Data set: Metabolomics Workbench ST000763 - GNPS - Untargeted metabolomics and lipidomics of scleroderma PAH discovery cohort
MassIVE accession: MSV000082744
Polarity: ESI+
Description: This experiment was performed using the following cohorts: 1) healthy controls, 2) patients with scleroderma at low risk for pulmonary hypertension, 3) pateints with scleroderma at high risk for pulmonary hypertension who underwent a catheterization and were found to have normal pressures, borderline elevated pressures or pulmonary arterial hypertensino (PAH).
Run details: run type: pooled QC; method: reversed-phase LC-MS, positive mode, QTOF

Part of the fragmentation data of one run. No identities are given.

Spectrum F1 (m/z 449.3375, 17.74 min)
<mz>59.0629</mz><i>59</i>
<mz>366.1753</mz><i>2</i>
<mz>367.1718</mz><i>2</i>
<mz>388.9290</mz><i>2</i>
<mz>405.0324</mz><i>3</i>
<mz>449.3389</mz><i>100</i>

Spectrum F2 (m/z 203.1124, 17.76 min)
<mz>82.9993</mz><i>100</i>
<mz>98.9794</mz><i>2</i>
<mz>101.0098</mz><i>81</i>
<mz>101.9495</mz><i>26</i>
<mz>102.0940</mz><i>3</i>
<mz>102.1298</mz><i>7</i>
<mz>102.9559</mz><i>6</i>
<mz>111.0041</mz><i>2</i>
<mz>119.0161</mz><i>6</i>
<mz>120.9409</mz><i>4</i>
<mz>128.0665</mz><i>5</i>
<mz>128.9529</mz><i>5</i>
<mz>142.9707</mz><i>3</i>
<mz>142.9795</mz><i>6</i>
<mz>143.0197</mz><i>11</i>
<mz>143.0359</mz><i>12</i>
<mz>143.0561</mz><i>88</i>
<mz>146.0972</mz><i>6</i>
<mz>161.0973</mz><i>8</i>
<mz>161.9686</mz><i>16</i>
<mz>162.0323</mz><i>6</i>
<mz>168.1069</mz><i>3</i>
<mz>185.0455</mz><i>3</i>
<mz>203.1147</mz><i>34</i>

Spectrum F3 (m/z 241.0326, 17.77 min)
<mz>98.9758</mz><i>21</i>
<mz>140.0020</mz><i>12</i>
<mz>158.9967</mz><i>3</i>
<mz>159.0346</mz><i>2</i>
<mz>180.9789</mz><i>100</i>
<mz>181.0240</mz><i>5</i>
<mz>181.0402</mz><i>5</i>
<mz>198.9910</mz><i>3</i>
<mz>199.1389</mz><i>2</i>
<mz>200.0635</mz><i>2</i>
<mz>222.9086</mz><i>7</i>

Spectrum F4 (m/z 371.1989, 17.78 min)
<mz>59.0635</mz><i>100</i>
<mz>74.0984</mz><i>5</i>
<mz>88.1117</mz><i>16</i>
<mz>101.0592</mz><i>9</i>
<mz>101.1140</mz><i>7</i>
<mz>102.1297</mz><i>3</i>
<mz>105.0281</mz><i>10</i>
<mz>111.0438</mz><i>4</i>
<mz>125.0954</mz><i>6</i>
<mz>128.9527</mz><i>11</i>
<mz>129.0527</mz><i>13</i>
<mz>147.0712</mz><i>8</i>
<mz>204.9803</mz><i>18</i>
<mz>259.1910</mz><i>6</i>
<mz>262.9722</mz><i>2</i>
<mz>266.9908</mz><i>9</i>
<mz>267.0154</mz><i>5</i>
<mz>284.1652</mz><i>7</i>
<mz>288.9907</mz><i>11</i>
<mz>289.1644</mz><i>2</i>
<mz>292.8712</mz><i>5</i>
<mz>310.8998</mz><i>12</i>
<mz>310.9073</mz><i>7</i>
<mz>310.9521</mz><i>2</i>
<mz>310.9707</mz><i>5</i>
<mz>310.9913</mz><i>15</i>
<mz>326.9866</mz><i>5</i>
<mz>329.1788</mz><i>2</i>
<mz>354.3349</mz><i>10</i>

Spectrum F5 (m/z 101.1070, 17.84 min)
<mz>55.0578</mz><i>7</i>
<mz>56.0610</mz><i>12</i>
<mz>59.0634</mz><i>40</i>
<mz>83.0881</mz><i>2</i>
<mz>84.0910</mz><i>14</i>
<mz>101.1093</mz><i>100</i>

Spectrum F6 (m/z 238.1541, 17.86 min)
<mz>84.0830</mz><i>24</i>
<mz>88.1135</mz><i>96</i>
<mz>89.1158</mz><i>7</i>
<mz>98.9796</mz><i>6</i>
<mz>112.0497</mz><i>12</i>
<mz>113.0629</mz><i>6</i>
<mz>136.9211</mz><i>24</i>
<mz>137.0374</mz><i>21</i>
<mz>137.0721</mz><i>3</i>
<mz>154.0565</mz><i>9</i>
<mz>154.0959</mz><i>4</i>
<mz>155.0856</mz><i>19</i>
<mz>160.0025</mz><i>5</i>
<mz>179.0831</mz><i>4</i>
<mz>196.1044</mz><i>7</i>
<mz>196.1369</mz><i>10</i>
<mz>196.1513</mz><i>24</i>
<mz>221.1300</mz><i>9</i>
<mz>221.1474</mz><i>9</i>
<mz>238.1543</mz><i>100</i>

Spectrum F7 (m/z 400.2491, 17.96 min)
<mz>74.0986</mz><i>13</i>
<mz>88.0774</mz><i>15</i>
<mz>88.1134</mz><i>100</i>
<mz>100.1130</mz><i>2</i>
<mz>271.1538</mz><i>3</i>
<mz>278.8534</mz><i>3</i>
<mz>339.9729</mz><i>9</i>
<mz>355.1088</mz><i>4</i>
<mz>383.2145</mz><i>5</i>
<mz>383.2792</mz><i>7</i>
<mz>400.2489</mz><i>73</i>

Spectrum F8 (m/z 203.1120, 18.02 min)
<mz>82.9989</mz><i>100</i>
<mz>101.0092</mz><i>62</i>
<mz>102.1013</mz><i>2</i>
<mz>102.9674</mz><i>4</i>
<mz>119.0269</mz><i>2</i>
<mz>142.9284</mz><i>3</i>
<mz>143.0215</mz><i>24</i>
<mz>143.0544</mz><i>87</i>
<mz>161.0644</mz><i>8</i>
<mz>161.9703</mz><i>5</i>
<mz>162.0031</mz><i>4</i>
<mz>172.0940</mz><i>3</i>
<mz>173.1051</mz><i>3</i>
<mz>185.0800</mz><i>4</i>
<mz>186.0510</mz><i>3</i>
<mz>203.1123</mz><i>26</i>

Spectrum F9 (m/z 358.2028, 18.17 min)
<mz>98.9761</mz><i>4</i>
<mz>152.0619</mz><i>3</i>
<mz>214.9526</mz><i>3</i>
<mz>228.0940</mz><i>3</i>
<mz>229.0387</mz><i>3</i>
<mz>256.9641</mz><i>100</i>
<mz>274.9774</mz><i>3</i>
<mz>297.9860</mz><i>4</i>
<mz>313.1419</mz><i>4</i>
<mz>317.0209</mz><i>4</i>
<mz>341.0940</mz><i>92</i>
<mz>358.1995</mz><i>15</i>

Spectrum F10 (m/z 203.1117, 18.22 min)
<mz>82.9983</mz><i>97</i>
<mz>101.0088</mz><i>100</i>
<mz>101.9481</mz><i>4</i>
<mz>111.0057</mz><i>8</i>
<mz>143.0192</mz><i>32</i>
<mz>143.0325</mz><i>5</i>
<mz>143.0534</mz><i>89</i>
<mz>161.9665</mz><i>28</i>
<mz>203.1099</mz><i>65</i>

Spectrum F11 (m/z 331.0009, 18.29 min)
<mz>91.0552</mz><i>39</i>
<mz>92.0583</mz><i>18</i>
<mz>98.9843</mz><i>100</i>
<mz>149.0210</mz><i>10</i>
<mz>149.0324</mz><i>13</i>
<mz>150.0239</mz><i>29</i>
<mz>174.9841</mz><i>17</i>
<mz>176.9863</mz><i>27</i>
<mz>176.9999</mz><i>6</i>
<mz>206.0892</mz><i>21</i>
<mz>210.9912</mz><i>3</i>
<mz>248.9628</mz><i>17</i>
<mz>252.9937</mz><i>31</i>
<mz>254.9932</mz><i>18</i>
<mz>270.8643</mz><i>11</i>
<mz>270.9876</mz><i>14</i>
<mz>271.0532</mz><i>11</i>
<mz>314.1399</mz><i>31</i>
<mz>314.1591</mz><i>23</i>
<mz>330.9998</mz><i>87</i>

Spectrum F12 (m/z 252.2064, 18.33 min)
<mz>84.0814</mz><i>4</i>
<mz>85.0394</mz><i>2</i>
<mz>102.1288</mz><i>4</i>
<mz>108.0794</mz><i>2</i>
<mz>109.0386</mz><i>9</i>
<mz>117.0652</mz><i>2</i>
<mz>123.0447</mz><i>2</i>
<mz>126.0642</mz><i>44</i>
<mz>127.0500</mz><i>2</i>
<mz>149.0265</mz><i>6</i>
<mz>150.0238</mz><i>8</i>
<mz>151.0510</mz><i>3</i>
<mz>151.0866</mz><i>12</i>
<mz>153.1031</mz><i>3</i>
<mz>154.0932</mz><i>2</i>
<mz>161.0619</mz><i>3</i>
<mz>165.1392</mz><i>2</i>
<mz>167.1394</mz><i>2</i>
<mz>168.0448</mz><i>2</i>
<mz>168.0699</mz><i>3</i>
<mz>168.0760</mz><i>3</i>
<mz>168.1120</mz><i>66</i>
<mz>169.0912</mz><i>3</i>
<mz>179.1059</mz><i>10</i>
<mz>179.1160</mz><i>3</i>
<mz>182.1311</mz><i>3</i>
<mz>210.1266</mz><i>10</i>
<mz>210.1583</mz><i>53</i>
<mz>211.0033</mz><i>3</i>
<mz>217.1066</mz><i>4</i>
<mz>234.0486</mz><i>2</i>
<mz>234.1298</mz><i>9</i>
<mz>235.0818</mz><i>2</i>
<mz>235.1665</mz><i>78</i>
<mz>252.2075</mz><i>100</i>

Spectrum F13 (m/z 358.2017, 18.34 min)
<mz>98.9761</mz><i>6</i>
<mz>152.0639</mz><i>3</i>
<mz>196.9221</mz><i>2</i>
<mz>228.0949</mz><i>2</i>
<mz>229.0428</mz><i>4</i>
<mz>256.9646</mz><i>100</i>
<mz>274.9719</mz><i>2</i>
<mz>297.9854</mz><i>4</i>
<mz>313.1450</mz><i>4</i>
<mz>341.0941</mz><i>68</i>
<mz>358.2022</mz><i>12</i>

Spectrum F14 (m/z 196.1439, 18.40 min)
<mz>54.9459</mz><i>3</i>
<mz>69.9627</mz><i>9</i>
<mz>71.9433</mz><i>17</i>
<mz>84.0800</mz><i>2</i>
<mz>110.9893</mz><i>4</i>
<mz>112.0532</mz><i>22</i>
<mz>113.9520</mz><i>100</i>
<mz>113.9839</mz><i>3</i>
<mz>131.9635</mz><i>3</i>
<mz>136.0233</mz><i>3</i>
<mz>151.0935</mz><i>5</i>
<mz>154.0992</mz><i>23</i>
<mz>154.9777</mz><i>78</i>
<mz>179.0956</mz><i>12</i>
<mz>196.1434</mz><i>38</i>

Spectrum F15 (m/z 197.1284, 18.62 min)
<mz>69.9635</mz><i>4</i>
<mz>72.0459</mz><i>1</i>
<mz>105.0314</mz><i>3</i>
<mz>113.0356</mz><i>50</i>
<mz>113.0777</mz><i>3</i>
<mz>113.9514</mz><i>10</i>
<mz>114.0953</mz><i>5</i>
<mz>114.9419</mz><i>3</i>
<mz>127.1249</mz><i>13</i>
<mz>137.9054</mz><i>10</i>
<mz>138.0853</mz><i>22</i>
<mz>141.0860</mz><i>3</i>
<mz>152.9268</mz><i>36</i>
<mz>155.0466</mz><i>4</i>
<mz>155.0651</mz><i>5</i>
<mz>155.0783</mz><i>19</i>
<mz>155.0909</mz><i>10</i>
<mz>155.1178</mz><i>30</i>
<mz>155.9731</mz><i>18</i>
<mz>156.1373</mz><i>2</i>
<mz>197.1261</mz><i>100</i>

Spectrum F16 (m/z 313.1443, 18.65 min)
<mz>65.0407</mz><i>3</i>
<mz>91.0548</mz><i>86</i>
<mz>121.0303</mz><i>3</i>
<mz>149.0232</mz><i>100</i>
<mz>205.0849</mz><i>21</i>
<mz>212.1346</mz><i>4</i>
<mz>239.0631</mz><i>6</i>
<mz>252.9313</mz><i>2</i>
<mz>253.0526</mz><i>2</i>
<mz>271.9490</mz><i>3</i>
<mz>296.2087</mz><i>3</i>
<mz>313.1427</mz><i>46</i>

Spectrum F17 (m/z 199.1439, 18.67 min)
<mz>54.9880</mz><i>5</i>
<mz>56.9674</mz><i>3</i>
<mz>57.9376</mz><i>11</i>
<mz>71.9512</mz><i>5</i>
<mz>74.0260</mz><i>3</i>
<mz>74.0986</mz><i>3</i>
<mz>81.9594</mz><i>2</i>
<mz>84.0856</mz><i>3</i>
<mz>85.9409</mz><i>4</i>
<mz>87.0557</mz><i>4</i>
<mz>97.0433</mz><i>5</i>
<mz>97.9917</mz><i>9</i>
<mz>98.9619</mz><i>20</i>
<mz>98.9758</mz><i>100</i>
<mz>99.0099</mz><i>5</i>
<mz>113.9843</mz><i>8</i>
<mz>114.0278</mz><i>2</i>
<mz>115.0496</mz><i>9</i>
<mz>115.0905</mz><i>3</i>
<mz>116.0722</mz><i>5</i>
<mz>116.9485</mz><i>23</i>
<mz>126.9672</mz><i>5</i>
<mz>138.9686</mz><i>21</i>
<mz>139.0861</mz><i>4</i>
<mz>140.0020</mz><i>20</i>
<mz>140.0394</mz><i>6</i>
<mz>157.0959</mz><i>25</i>
<mz>157.9738</mz><i>98</i>
<mz>158.0122</mz><i>71</i>
<mz>180.9797</mz><i>27</i>
<mz>181.0165</mz><i>8</i>
<mz>181.0315</mz><i>6</i>
<mz>181.0913</mz><i>4</i>
<mz>182.0819</mz><i>2</i>
<mz>182.1200</mz><i>2</i>
<mz>199.1437</mz><i>80</i>
